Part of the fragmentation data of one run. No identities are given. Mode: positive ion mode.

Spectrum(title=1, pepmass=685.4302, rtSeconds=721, msms=[(685.6522,100)])

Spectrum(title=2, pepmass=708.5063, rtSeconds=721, msms=[(159.0119,3),(251.1219,2),(293.2312,2),(439.3402,8),(440.3396,3),(495.4230,65),(496.4305,17),(497.4267,2),(551.5026,100),(552.4190,2),(552.5063,39),(553.5092,8),(607.5829,87),(608.5889,40),(609.5822,9),(663.5308,2),(663.6647,70),(664.6704,27),(665.6777,6)])

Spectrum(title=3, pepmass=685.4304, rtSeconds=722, msms=[(685.6521,100)])

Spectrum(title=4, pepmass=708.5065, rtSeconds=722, msms=[(184.1370,2),(439.3436,6),(440.3447,2),(495.4217,57),(496.4290,15),(551.5026,97),(552.4297,2),(552.5054,31),(553.5048,5),(607.5829,100),(608.5856,46),(609.5858,6),(663.6623,77),(664.6679,37),(665.6721,7)])

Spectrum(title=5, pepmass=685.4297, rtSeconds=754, msms=[(109.1026,29),(129.1171,28),(139.0014,26),(143.1208,26),(159.7970,24),(179.1374,24),(194.1449,25),(227.0185,38),(228.0289,28),(257.2155,26),(297.2245,29),(311.2461,25),(317.3035,100),(318.3144,38),(325.2211,27),(327.1442,27),(359.2823,36),(471.3557,29),(683.6616,25),(683.8176,30),(683.8582,33)])

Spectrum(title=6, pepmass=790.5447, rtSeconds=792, msms=[(86.1031,5),(120.9676,4),(125.0025,4),(146.9864,3),(164.0074,5),(184.0751,100),(185.0744,6),(339.2867,5),(341.2999,6),(542.4935,4),(597.4920,4),(603.5490,6),(605.5457,27),(606.5593,11),(607.5847,4),(649.5118,5),(651.5245,6),(666.4850,10),(698.4792,4),(725.5582,13),(747.5021,3),(788.5208,3)])

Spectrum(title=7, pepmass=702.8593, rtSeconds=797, msms=[(90.9841,4),(158.9649,12),(184.0749,30),(200.9549,4),(226.9513,100),(227.9561,3),(291.8980,2),(294.9410,3),(362.9237,11),(430.9087,4)])

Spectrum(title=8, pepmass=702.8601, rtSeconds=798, msms=[(158.9684,6),(184.0749,27),(185.0766,2),(226.9525,100),(227.9492,4),(228.9562,3),(294.9393,4),(362.9240,20),(430.9114,9)])

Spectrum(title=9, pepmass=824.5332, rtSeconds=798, msms=[(86.1017,17),(90.9796,9),(146.9861,39),(158.9648,26),(184.0707,16),(200.9479,6),(226.9524,40),(280.9094,6),(336.9293,8),(352.9102,12),(551.5079,14),(573.4885,13),(574.4877,11),(576.4959,7),(697.4714,32),(698.3907,6),(698.4843,18),(699.4839,8),(756.5526,100),(757.5426,35),(758.5663,13),(782.5643,9)])

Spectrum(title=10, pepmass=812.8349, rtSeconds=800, msms=[(90.9793,6),(146.9865,14),(147.9891,3),(158.9678,8),(184.0737,100),(185.0745,5),(200.9564,7),(207.9966,18),(226.9510,21),(232.1514,3),(260.0622,3),(270.9762,8),(326.9243,4),(336.9249,13),(362.9229,5),(374.2796,4),(404.9156,5),(472.9014,6),(495.2108,3),(540.8932,6),(771.5061,4),(810.5140,3)])

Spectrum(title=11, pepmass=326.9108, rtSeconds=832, msms=[(93.0766,8),(136.0661,6),(172.8620,7),(173.8839,6),(177.8873,6),(194.9115,6),(201.0144,6),(208.8819,6),(210.8727,5),(222.8721,6),(226.9058,9),(227.8865,12),(237.8773,15),(245.8936,9),(258.9102,7),(263.9053,100),(264.9063,11),(265.8934,5),(266.9271,8),(272.3243,6),(275.8884,6),(281.9143,14)])

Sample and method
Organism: Mus musculus
Mass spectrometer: maXis 4G
Study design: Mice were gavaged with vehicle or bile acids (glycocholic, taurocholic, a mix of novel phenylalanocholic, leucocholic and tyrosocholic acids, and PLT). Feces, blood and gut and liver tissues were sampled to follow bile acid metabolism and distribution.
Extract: methanol-water (7:3)
Material: stomach
Treatment: PLT bile acid gavage
Project: Bile acids gavage experiment
